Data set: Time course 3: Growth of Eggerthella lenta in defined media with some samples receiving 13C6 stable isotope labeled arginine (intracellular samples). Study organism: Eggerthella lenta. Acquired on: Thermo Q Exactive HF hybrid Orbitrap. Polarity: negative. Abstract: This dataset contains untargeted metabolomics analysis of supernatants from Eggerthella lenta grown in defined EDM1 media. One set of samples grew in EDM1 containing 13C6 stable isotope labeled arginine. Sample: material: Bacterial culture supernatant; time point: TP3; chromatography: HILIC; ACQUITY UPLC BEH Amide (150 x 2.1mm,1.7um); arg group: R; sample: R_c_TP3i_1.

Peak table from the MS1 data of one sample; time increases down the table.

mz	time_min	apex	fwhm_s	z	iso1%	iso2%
326.9036	7.77	1.1e5	11	1	7	-
136.8631	7.77	2.7e4	18	-	-	-
98.9069	7.77	2.2e4	10	-	-	-
132.8679	7.78	9.4e4	26	-	-	-
375.8782	7.78	1.5e4	10	-	-	-
384.8624	7.78	1.3e4	11	-	-	-
398.8872	7.80	1.2e4	7	-	-	-
184.9160	7.81	6.0e4	28	-	-	-
134.8651	7.81	5.7e4	26	-	-	-
113.0069	7.81	2.5e4	4	-	-	-
146.9686	7.81	1.7e4	5	-	-	-
128.0376	7.81	1.4e4	9	-	-	-
330.8995	7.81	1.2e4	25	-	-	-
316.8749	7.81	1.2e4	10	-	-	-
195.9059	7.82	5.5e4	60	-	-	-
189.9317	7.82	1.7e4	31	-	-	-
353.8964	7.82	1.3e4	24	-	-	-
254.9267	7.82	1.3e4	10	-	-	-
262.0021	7.82	1.2e4	11	-	-	-
258.9160	7.83	9.7e4	27	-	-	-
102.9569	7.83	4.6e4	26	-	-	-
102.9488	7.83	4.6e4	51	-	-	-
219.9919	7.83	2.6e4	3	-	-	-
252.9036	7.83	2.3e4	25	-	-	-
472.8341	7.83	2.1e4	9	-	-	-
115.9282	7.83	1.9e4	9	-	-	-
236.9530	7.83	1.8e4	10	-	-	-
104.9539	7.83	1.7e4	26	-	-	-
101.9809	7.83	1.6e4	13	-	-	-
201.9577	7.83	1.3e4	23	-	-	-
328.9039	7.84	3.5e4	16	-	-	-
112.9646	7.84	2.3e4	7	-	-	-
175.0183	7.84	2.0e4	4	-	-	-
403.8789	7.84	1.5e4	23	-	-	-
115.9305	7.84	1.5e4	28	-	-	-
115.9431	7.87	8.8e4	7	-	-	-
144.9546	7.87	4.1e4	8	-	-	-
116.9511	7.87	3.2e4	8	-	-	-
146.9977	7.87	1.7e4	13	-	-	-
100.9297	7.88	1.8e4	16	-	-	-
